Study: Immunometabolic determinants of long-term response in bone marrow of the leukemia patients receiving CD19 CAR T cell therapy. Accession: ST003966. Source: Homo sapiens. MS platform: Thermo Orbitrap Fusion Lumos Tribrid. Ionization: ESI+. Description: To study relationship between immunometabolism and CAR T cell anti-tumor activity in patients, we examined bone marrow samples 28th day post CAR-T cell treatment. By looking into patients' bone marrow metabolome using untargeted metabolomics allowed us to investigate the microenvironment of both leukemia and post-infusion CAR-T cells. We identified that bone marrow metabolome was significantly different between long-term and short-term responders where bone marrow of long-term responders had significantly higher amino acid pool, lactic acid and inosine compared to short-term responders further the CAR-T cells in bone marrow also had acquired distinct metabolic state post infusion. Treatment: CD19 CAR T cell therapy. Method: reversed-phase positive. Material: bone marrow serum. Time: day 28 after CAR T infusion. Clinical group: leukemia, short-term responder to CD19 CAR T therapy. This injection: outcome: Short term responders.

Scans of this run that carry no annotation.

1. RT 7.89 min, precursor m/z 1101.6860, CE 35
120.0803 = 39
129.1017 = 18
130.0494 = 20
136.0753 = 32
147.0759 = 30
178.2906 = 46
248.1236 = 37
270.1441 = 18
398.2020 = 25
416.2131 = 100
440.2133 = 22
702.3395 = 31
1099.5529 = 23
1099.8041 = 18
1099.9305 = 38
1100.0581 = 34
1101.6825 = 19

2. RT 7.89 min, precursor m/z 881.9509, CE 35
120.0803 = 27
136.0752 = 22
147.0760 = 20
248.1236 = 16
416.2133 = 35
643.7885 = 9
702.3394 = 15
876.1043 = 11
878.2469 = 14
878.3456 = 19
878.6467 = 10
879.8471 = 19
879.9483 = 26
880.0473 = 58
880.1486 = 54
880.2481 = 66
880.3474 = 41
880.4498 = 33
881.9485 = 100

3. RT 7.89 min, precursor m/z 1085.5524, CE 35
120.0803 = 46
129.1017 = 23
136.0752 = 29
169.0966 = 30
178.2912 = 44
270.1440 = 22
288.1549 = 100
440.2133 = 21
1081.5444 = 17
1083.5471 = 27
1083.6771 = 26
1083.9250 = 21
1084.0499 = 36

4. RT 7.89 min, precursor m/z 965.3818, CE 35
120.0803 = 51
136.0752 = 42
178.2891 = 62
270.1443 = 24
288.1553 = 100
574.2829 = 23
952.2628 = 25
963.2733 = 30
963.3752 = 30
963.4937 = 83
963.6025 = 50
963.7124 = 46
963.8251 = 53
965.3755 = 58

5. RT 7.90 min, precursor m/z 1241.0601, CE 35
120.0803 = 5
129.1017 = 4
136.0751 = 5
137.8779 = 3
137.8938 = 3
137.9099 = 3
137.9256 = 3
137.9415 = 2
141.1017 = 4
169.0966 = 5
178.2868 = 9
270.1441 = 4
283.1434 = 2
288.1549 = 15
440.2126 = 5
1169.9667 = 2
1200.4690 = 2
1223.9037 = 3
1229.2928 = 2
1233.0480 = 2
1234.7712 = 2
1237.6466 = 2
1238.7595 = 4
1238.9098 = 2
1239.0516 = 3
1239.2086 = 2
1241.0566 = 100

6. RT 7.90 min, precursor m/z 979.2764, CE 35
120.0803 = 45
136.0752 = 36
147.0759 = 42
178.2860 = 79
248.1234 = 42
398.2025 = 22
416.2130 = 100
440.2124 = 18
702.3398 = 36
975.7163 = 20
975.9395 = 18
977.6055 = 25
977.7195 = 44

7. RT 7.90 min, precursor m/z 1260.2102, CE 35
120.0803 = 15
129.1018 = 22
136.0752 = 13
139.9426 = 9
139.9583 = 14
139.9742 = 12
139.9904 = 8
147.0759 = 17
149.5986 = 11
149.6079 = 22
149.6184 = 21
149.6279 = 11
169.0967 = 8
216.0977 = 9
230.1133 = 14
248.1235 = 26
270.1443 = 14
398.2028 = 14
416.2131 = 73
417.2159 = 18
440.2133 = 20
1249.6328 = 8
1253.0608 = 8
1253.4878 = 9
1257.0591 = 10
1257.4878 = 15
1257.6384 = 9
1260.2124 = 100

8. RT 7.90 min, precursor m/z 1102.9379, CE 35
120.0802 = 44
129.1016 = 21
136.0751 = 33
147.0757 = 35
178.2908 = 96
248.1232 = 42
270.1436 = 19
416.2126 = 100
417.2158 = 23
702.3400 = 22
1099.9304 = 47
1100.0568 = 31
1100.1832 = 26
1100.3090 = 27

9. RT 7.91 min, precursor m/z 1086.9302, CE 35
120.0803 = 30
129.1018 = 17
136.0751 = 17
141.1018 = 18
169.0968 = 19
178.2850 = 100
178.2950 = 30
270.1443 = 19
288.1550 = 63
574.2814 = 16
1054.4021 = 25
1066.4042 = 17
1071.6678 = 16
1073.6573 = 21
1082.5248 = 18
1083.9242 = 19
1084.0413 = 23
1084.1788 = 21
1084.4290 = 26
1086.9307 = 23

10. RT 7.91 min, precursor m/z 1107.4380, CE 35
120.0803 = 16
129.1017 = 11
136.0753 = 11
147.0759 = 14
178.2887 = 68
248.1232 = 13
416.2130 = 38
417.2151 = 10
440.2117 = 10
1100.5488 = 9
1104.6842 = 9
1104.9357 = 16
1105.0568 = 18
1105.1849 = 13
1105.3047 = 24
1105.4352 = 15
1105.5527 = 11
1107.4340 = 100

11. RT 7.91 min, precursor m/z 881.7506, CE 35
120.0802 = 39
136.0751 = 26
147.0757 = 17
178.2847 = 100
178.2946 = 36
248.1232 = 20
416.2127 = 35
702.3389 = 14
868.6051 = 21
878.9073 = 12
879.9443 = 23
880.0459 = 36
880.1452 = 44
880.2491 = 27
881.7465 = 73

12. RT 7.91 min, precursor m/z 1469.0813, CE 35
120.0803 = 4
129.1017 = 7
136.0753 = 3
147.0759 = 3
149.6048 = 3
149.6154 = 4
149.6253 = 3
163.2103 = 3
163.2289 = 5
163.2474 = 5
163.2659 = 4
163.2845 = 4
169.0967 = 3
230.1128 = 3
248.1235 = 9
270.1441 = 5
398.2032 = 6
416.2135 = 24
417.2163 = 4
422.2034 = 3
440.2131 = 9
987.3898 = 2
1287.5717 = 2
1461.5760 = 3
1462.2345 = 2
1466.2382 = 3
1466.7372 = 2
1469.0770 = 100

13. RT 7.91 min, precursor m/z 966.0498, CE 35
120.0803 = 48
136.0751 = 39
169.0964 = 23
178.2882 = 100
270.1444 = 25
288.1548 = 98
440.2125 = 28
961.7139 = 25
963.3884 = 41
963.4941 = 48
963.6047 = 50
963.7135 = 70
963.8257 = 33
963.9818 = 27
964.1589 = 24

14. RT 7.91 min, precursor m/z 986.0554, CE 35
120.0805 = 25
136.0753 = 29
178.2836 = 100
178.2936 = 73
416.2127 = 58
954.2342 = 19
960.9803 = 28
964.8730 = 20
973.8337 = 20
983.4972 = 21
984.0562 = 37
984.1655 = 18
984.2748 = 37
984.3831 = 18
986.0516 = 37

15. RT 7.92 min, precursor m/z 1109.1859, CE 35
120.0803 = 24
129.1017 = 11
136.0751 = 21
147.0760 = 14
178.2904 = 94
248.1239 = 18
288.1553 = 15
416.2132 = 44
417.2159 = 12
1094.8494 = 11
1105.3156 = 11
1107.1810 = 20
1107.4315 = 13
1107.5583 = 19
1109.1825 = 100

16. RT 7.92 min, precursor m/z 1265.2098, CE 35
120.0803 = 6
129.1018 = 6
136.0751 = 4
140.5619 = 4
140.5779 = 4
140.5936 = 5
140.6096 = 4
147.0762 = 4
178.2814 = 4
178.2909 = 20
248.1237 = 8
270.1450 = 4
416.2131 = 21
417.2162 = 6
440.2135 = 8
1173.4333 = 3
1217.2727 = 4
1235.6354 = 5
1250.6133 = 3
1254.1301 = 4
1257.3452 = 5
1259.0721 = 3
1259.6384 = 5
1261.3638 = 3
1262.4875 = 5
1262.9236 = 10
1263.3492 = 4
1265.2104 = 100

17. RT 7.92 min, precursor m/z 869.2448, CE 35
149.6013 = 61
149.6113 = 100
149.6216 = 84
149.6315 = 52
764.1785 = 48
771.6824 = 47
859.1372 = 54
860.4312 = 61
863.5093 = 63
865.7090 = 45
865.8347 = 62
867.2326 = 55
867.3253 = 53
867.4419 = 59

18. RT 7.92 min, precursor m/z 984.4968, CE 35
120.0803 = 32
136.0752 = 21
147.0758 = 17
178.2916 = 41
398.2022 = 14
416.2133 = 46
702.3412 = 16
879.6490 = 18
925.4797 = 18
969.0770 = 25
974.5500 = 17
982.1631 = 17
982.3834 = 22
982.4995 = 16
982.7250 = 14
982.8550 = 13
982.9503 = 17
984.5001 = 100

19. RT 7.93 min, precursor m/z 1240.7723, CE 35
120.0803 = 8
129.1017 = 8
136.0752 = 7
137.8626 = 4
137.8940 = 7
137.9098 = 7
137.9261 = 5
141.1018 = 5
169.0966 = 9
178.2847 = 11
178.2947 = 5
270.1441 = 8
288.1551 = 25
440.2133 = 9
1132.4001 = 5
1146.1105 = 4
1230.4933 = 4
1230.6406 = 4
1232.9119 = 4
1234.6063 = 8
1238.4762 = 4
1238.6268 = 7
1238.9053 = 7
1239.0513 = 4
1240.7709 = 100

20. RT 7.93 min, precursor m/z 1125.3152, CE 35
120.0802 = 10
129.1017 = 7
136.0752 = 9
147.0761 = 8
248.1235 = 14
416.2130 = 33
1061.0256 = 7
1071.4342 = 10
1083.6656 = 7
1086.2981 = 7
1105.7026 = 7
1110.2157 = 7
1113.3773 = 10
1115.8330 = 8
1120.1830 = 7
1123.3217 = 10
1123.4434 = 12
1123.5682 = 10
1125.3131 = 100

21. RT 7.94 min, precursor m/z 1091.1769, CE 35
120.0802 = 29
129.1019 = 14
136.0753 = 19
169.0965 = 12
178.2887 = 100
288.1548 = 50
440.2126 = 14
1039.2429 = 12
1078.1605 = 15
1085.4133 = 21
1086.1763 = 15
1088.6786 = 42
1088.8083 = 18
1089.0443 = 18
1089.1731 = 17
1089.3031 = 20
1089.5653 = 25
1091.1791 = 81

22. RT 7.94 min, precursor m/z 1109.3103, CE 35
120.0803 = 17
136.0754 = 13
147.0762 = 13
178.2883 = 98
248.1237 = 11
416.2135 = 29
864.7873 = 10
1094.0729 = 10
1096.1654 = 11
1101.9968 = 16
1106.8104 = 27
1106.9407 = 9
1107.0675 = 23
1107.1915 = 10
1107.3070 = 14
1107.4332 = 18
1107.5448 = 11
1109.3071 = 100

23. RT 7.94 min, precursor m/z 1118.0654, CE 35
120.0802 = 21
136.0752 = 14
138.0546 = 12
147.0761 = 13
149.5945 = 17
149.6042 = 33
149.6143 = 45
149.6244 = 28
149.6337 = 16
248.1237 = 23
416.2130 = 36
1034.7816 = 13
1089.9698 = 16
1090.2748 = 16
1097.7872 = 17
1098.4204 = 17
1114.9840 = 20
1115.5394 = 16
1115.6642 = 26
1118.0618 = 100

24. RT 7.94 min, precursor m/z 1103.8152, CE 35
84.0807 = 100
120.0804 = 56
140.1783 = 58
157.8151 = 57
194.7648 = 71
243.0492 = 52
263.1129 = 62
329.2600 = 57
342.2550 = 59
377.7298 = 54
506.3735 = 66
559.5023 = 66
613.8726 = 69
739.8840 = 60
804.6642 = 68
816.3484 = 64
1047.5726 = 64

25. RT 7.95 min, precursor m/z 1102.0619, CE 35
120.0803 = 16
136.0751 = 19
147.0759 = 16
178.2848 = 46
178.2948 = 14
248.1231 = 16
398.2026 = 11
416.2130 = 53
417.2159 = 9
440.2119 = 12
702.3399 = 10
1099.6804 = 19
1099.8059 = 17
1099.9365 = 11
1100.0569 = 9
1100.1836 = 17
1100.3015 = 14
1100.4319 = 9
1102.0580 = 100

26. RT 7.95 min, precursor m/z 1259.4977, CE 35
120.0803 = 4
129.1016 = 5
136.0753 = 4
139.9106 = 2
139.9263 = 3
139.9423 = 3
139.9582 = 3
139.9741 = 3
147.0759 = 3
169.0966 = 2
178.2873 = 11
248.1234 = 6
270.1441 = 4
398.2027 = 5
416.2132 = 19
417.2169 = 3
422.2024 = 2
440.2130 = 6
1210.1093 = 2
1229.1238 = 3
1248.3529 = 4
1251.2107 = 3
1253.6375 = 3
1256.9143 = 2
1257.0670 = 3
1257.4878 = 3
1257.6357 = 2
1259.4934 = 100

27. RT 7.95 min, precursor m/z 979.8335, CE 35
120.0803 = 46
136.0751 = 38
147.0759 = 36
178.2884 = 96
248.1234 = 30
416.2130 = 88
417.2163 = 23
702.3393 = 26
957.9976 = 19
977.4952 = 34
977.7111 = 50
977.8300 = 64
977.9445 = 20
978.1613 = 36
978.2738 = 19
979.8287 = 100

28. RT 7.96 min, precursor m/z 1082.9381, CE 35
120.0804 = 24
136.0753 = 23
147.0760 = 25
178.2910 = 13
248.1237 = 22
416.2139 = 66
440.2140 = 13
702.3416 = 19
1080.4340 = 13
1080.5603 = 24
1080.6870 = 36
1080.8130 = 26
1080.9397 = 26
1081.0636 = 19
1081.1871 = 19
1082.9369 = 100

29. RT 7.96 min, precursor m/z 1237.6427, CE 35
120.0803 = 6
129.1017 = 5
136.0751 = 4
137.4823 = 2
137.4981 = 4
137.5140 = 3
137.5300 = 4
137.5457 = 2
147.0759 = 4
169.0966 = 2
178.2849 = 5
230.1130 = 2
248.1236 = 8
270.1442 = 4
398.2027 = 5
416.2135 = 20
417.2165 = 3
422.2032 = 3
440.2134 = 6
1133.5798 = 2
1203.6259 = 3
1215.1364 = 2
1231.7711 = 2
1235.3513 = 3
1235.4961 = 3
1235.6448 = 2
1235.7896 = 2
1237.6401 = 100

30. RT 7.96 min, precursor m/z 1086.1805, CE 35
120.0802 = 16
136.0751 = 18
178.2830 = 34
178.2930 = 47
288.1549 = 43
1053.5675 = 17
1062.6344 = 15
1070.9177 = 14
1071.2917 = 12
1082.4302 = 12
1083.6681 = 13
1083.7964 = 19
1083.9229 = 26
1084.0764 = 14
1084.1792 = 17
1086.1761 = 100

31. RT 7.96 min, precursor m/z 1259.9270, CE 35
120.0804 = 8
129.1017 = 10
136.0752 = 6
139.9266 = 5
139.9423 = 5
139.9582 = 5
139.9741 = 5
147.0759 = 7
169.0967 = 5
178.2830 = 11
178.2929 = 15
248.1235 = 13
270.1443 = 6
398.2025 = 8
416.2130 = 34
417.2166 = 6
440.2129 = 9
1122.2568 = 5
1223.6210 = 5
1247.9142 = 5
1248.0691 = 6
1248.2169 = 5
1248.3514 = 8
1248.4998 = 12
1248.6418 = 5
1248.7786 = 10
1254.7789 = 5
1259.9250 = 100

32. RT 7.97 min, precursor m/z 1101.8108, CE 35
120.0804 = 34
136.0752 = 23
147.0760 = 18
178.2879 = 100
248.1234 = 27
416.2135 = 64
440.2140 = 18
702.3400 = 21
1096.1721 = 15
1096.5393 = 29
1099.3347 = 19
1099.5649 = 22
1099.6769 = 17
1099.8218 = 29
1099.9323 = 16
1100.0558 = 22
1100.1843 = 16
1101.8031 = 46

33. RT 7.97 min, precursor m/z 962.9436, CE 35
120.0803 = 46
136.0752 = 35
147.0760 = 31
178.2854 = 37
248.1235 = 34
398.2028 = 18
416.2132 = 76
702.3412 = 23
958.9395 = 22
960.4943 = 23
960.6071 = 41
960.7185 = 57
960.8315 = 33
960.9428 = 36
961.0582 = 22
962.9441 = 100

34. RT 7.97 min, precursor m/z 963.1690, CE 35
120.0802 = 41
136.0752 = 39
147.0759 = 29
178.2895 = 70
248.1234 = 30
416.2130 = 100
702.3410 = 39
921.4229 = 21
958.6063 = 27
958.9445 = 24
959.3794 = 22
960.6078 = 53
960.7173 = 48
960.8301 = 54
960.9430 = 78
961.0539 = 46
961.1688 = 48
961.2778 = 26
963.1697 = 54

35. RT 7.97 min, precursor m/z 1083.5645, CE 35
120.0803 = 46
136.0751 = 37
147.0759 = 32
178.2855 = 83
178.2950 = 18
248.1233 = 42
398.2019 = 23
416.2133 = 100
417.2162 = 21
440.2126 = 23
702.3392 = 22
1080.6818 = 44
1080.8053 = 25
1080.9346 = 56
1081.0635 = 44
1081.1896 = 22
1083.5562 = 58

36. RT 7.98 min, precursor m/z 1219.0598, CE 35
120.0803 = 7
129.1017 = 7
135.4496 = 3
135.4654 = 4
135.4813 = 5
135.4972 = 4
136.0752 = 5
141.1017 = 4
149.6047 = 5
149.6147 = 6
149.6252 = 4
169.0966 = 6
270.1437 = 4
288.1548 = 19
422.2032 = 4
440.2127 = 7
1061.1355 = 3
1133.5830 = 3
1138.9709 = 3
1184.6136 = 3
1184.7781 = 3
1203.6204 = 3
1210.7673 = 3
1214.9393 = 4
1215.6316 = 5
1216.9121 = 4
1217.0583 = 5
1219.0581 = 100

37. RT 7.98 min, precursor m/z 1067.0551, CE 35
120.0803 = 37
136.0752 = 26
178.2883 = 100
270.1440 = 19
288.1551 = 86
574.2818 = 18
1052.0455 = 20
1060.9700 = 24
1064.2816 = 18
1064.5502 = 47
1064.6796 = 18
1064.8031 = 32
1065.0532 = 21
1065.1763 = 17
1067.0533 = 90

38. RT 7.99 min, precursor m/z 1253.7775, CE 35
120.0803 = 4
129.1017 = 4
147.0760 = 4
178.2844 = 8
178.2943 = 4
248.1235 = 8
398.2030 = 5
416.2136 = 19
440.2128 = 6
1241.9218 = 14
1242.0665 = 35
1242.2090 = 70
1242.3539 = 100
1242.4969 = 83
1242.6411 = 86
1242.7849 = 63
1242.9271 = 28
1243.0675 = 10

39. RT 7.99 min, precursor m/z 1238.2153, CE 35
120.0803 = 10
129.1017 = 12
136.0753 = 9
137.5141 = 8
137.5300 = 8
137.5622 = 6
147.0761 = 8
149.5926 = 6
149.6017 = 13
149.6117 = 20
149.6220 = 16
149.6314 = 8
248.1232 = 13
398.2023 = 7
416.2132 = 41
417.2156 = 8
440.2119 = 14
1194.3140 = 6
1210.8132 = 8
1231.3600 = 8
1231.6489 = 8
1232.0574 = 9
1233.2054 = 6
1235.6348 = 11
1235.7900 = 9
1238.2118 = 100

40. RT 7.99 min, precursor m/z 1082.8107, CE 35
120.0803 = 31
136.0753 = 27
147.0759 = 19
178.2847 = 100
178.2947 = 39
248.1239 = 21
398.2027 = 19
416.2131 = 75
417.2162 = 18
702.3403 = 28
1080.3054 = 17
1080.5560 = 54
1080.8044 = 43
1080.9281 = 33
1081.0515 = 28
1081.2998 = 28
1082.8088 = 63

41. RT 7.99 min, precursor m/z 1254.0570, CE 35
120.0803 = 5
129.1017 = 5
136.0753 = 5
138.0538 = 5
147.0759 = 4
248.1236 = 8
270.1443 = 5
398.2024 = 5
416.2134 = 17
440.2137 = 5
1241.9213 = 8
1242.0632 = 35
1242.2069 = 62
1242.3512 = 72
1242.4940 = 100
1242.6387 = 78
1242.7815 = 61
1242.9257 = 55
1243.0697 = 27
1243.2113 = 8
1247.0614 = 4

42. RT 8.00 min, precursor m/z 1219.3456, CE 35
120.0804 = 8
129.1018 = 8
136.0755 = 5
169.0967 = 8
178.2844 = 13
178.2943 = 6
288.1552 = 15
440.2143 = 6
897.3056 = 5
1015.5678 = 5
1174.3507 = 4
1178.1278 = 6
1190.0159 = 7
1198.9602 = 8
1212.9148 = 4
1214.0426 = 8
1217.0537 = 5
1217.4683 = 7
1217.6431 = 5
1219.3455 = 100

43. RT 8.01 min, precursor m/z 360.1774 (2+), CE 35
69.0696 = 6
70.0396 = 100
127.0350 = 64
128.0383 = 6
136.0753 = 7
149.5999 = 7
149.6097 = 12
149.6201 = 10
149.6298 = 6
175.5839 = 7
179.0663 = 10
188.5916 = 8
194.5916 = 6
227.0875 = 5
273.6188 = 6
308.1355 = 36
308.6371 = 19
314.1356 = 6
317.1404 = 18
317.6421 = 9
338.1606 = 15
342.1664 = 65
342.6678 = 50
344.1450 = 6
351.1716 = 49
351.6731 = 34
360.1767 = 17
406.2227 = 10

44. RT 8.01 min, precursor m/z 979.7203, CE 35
120.0803 = 40
136.0752 = 30
147.0760 = 30
178.2850 = 67
178.2950 = 20
248.1233 = 25
416.2134 = 74
702.3404 = 22
969.3738 = 22
972.1035 = 26
976.2941 = 19
977.7202 = 43
977.8292 = 52
977.9411 = 67
978.0486 = 48
978.1526 = 22
979.7205 = 100

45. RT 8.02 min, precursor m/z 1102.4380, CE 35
120.0803 = 24
136.0751 = 20
147.0759 = 22
248.1233 = 23
398.2032 = 14
416.2131 = 69
417.2166 = 13
440.2135 = 13
702.3404 = 13
1099.6805 = 22
1099.8086 = 16
1100.0577 = 38
1100.1907 = 22
1100.3140 = 15
1102.4342 = 100

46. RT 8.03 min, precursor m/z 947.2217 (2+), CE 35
110.0706 = 23
120.0803 = 73
129.1017 = 57
136.0751 = 46
138.0544 = 29
178.2850 = 100
178.2947 = 32
904.1301 = 28
930.1512 = 21
938.6371 = 21
938.8052 = 34
944.1311 = 23
959.9443 = 25
962.1293 = 23
967.3116 = 22
968.1063 = 26
969.9432 = 33
971.7851 = 29
977.1372 = 25
982.2523 = 31
984.4785 = 22
1001.1373 = 23
1008.5865 = 30
1009.6599 = 23
1018.6354 = 22
1029.5955 = 31
1067.1013 = 35
1109.4021 = 22

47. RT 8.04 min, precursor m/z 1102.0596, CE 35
120.0803 = 32
136.0751 = 18
147.0759 = 20
178.2890 = 57
248.1233 = 26
416.2131 = 54
417.2165 = 13
702.3399 = 17
1089.1184 = 13
1097.4160 = 11
1099.5521 = 12
1099.6909 = 19
1100.1769 = 23
1100.3079 = 14
1100.4395 = 13
1102.0564 = 100

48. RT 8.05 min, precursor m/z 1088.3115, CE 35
120.0804 = 35
130.0495 = 14
136.0753 = 30
147.0761 = 31
248.1237 = 42
270.1443 = 12
398.2028 = 20
416.2136 = 100
417.2166 = 20
544.2723 = 9
556.2715 = 9
645.3196 = 8
684.3311 = 11
702.3406 = 30
703.3433 = 12
815.4233 = 12
944.4685 = 10
1077.8274 = 7
1082.3684 = 12
1083.5662 = 9
1084.9998 = 8
1085.2191 = 8
1085.3580 = 11
1086.2950 = 7
1088.3036 = 53

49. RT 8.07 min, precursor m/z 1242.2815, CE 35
120.0803 = 14
130.0494 = 11
136.0752 = 12
138.0215 = 8
138.0296 = 9
138.0374 = 10
138.0453 = 10
138.0532 = 8
147.0760 = 24
178.2916 = 24
248.1237 = 34
270.1444 = 13
398.2029 = 18
416.2138 = 100
417.2169 = 19
684.3307 = 8
702.3416 = 25
703.3450 = 11
815.4244 = 13
944.4669 = 10
1235.4922 = 8
1237.0609 = 8
1238.0264 = 9
1238.6061 = 8
1238.9299 = 10
1239.2147 = 10
1239.4342 = 8
1242.2793 = 30

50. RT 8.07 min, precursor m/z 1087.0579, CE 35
120.0803 = 35
130.0493 = 13
136.0753 = 29
147.0760 = 40
178.2840 = 29
178.2940 = 17
248.1236 = 39
270.1447 = 12
398.2029 = 22
416.2137 = 100
417.2165 = 23
544.2729 = 12
684.3301 = 15
702.3411 = 39
703.3447 = 15
944.4689 = 12
1079.8619 = 12
1080.6094 = 12
1083.6128 = 14
1084.3712 = 17
1085.3654 = 12
1087.0542 = 52

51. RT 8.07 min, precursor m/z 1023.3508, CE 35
120.0804 = 44
130.0494 = 19
136.0753 = 40
147.0759 = 40
248.1236 = 44
270.1443 = 14
398.2028 = 16
416.2131 = 100
417.2166 = 22
645.3206 = 13
684.3304 = 14
702.3406 = 40
703.3434 = 13
1017.7659 = 18
1019.0660 = 21
1019.4818 = 16
1019.7463 = 15
1020.5854 = 18
1020.9969 = 17
1021.4122 = 19
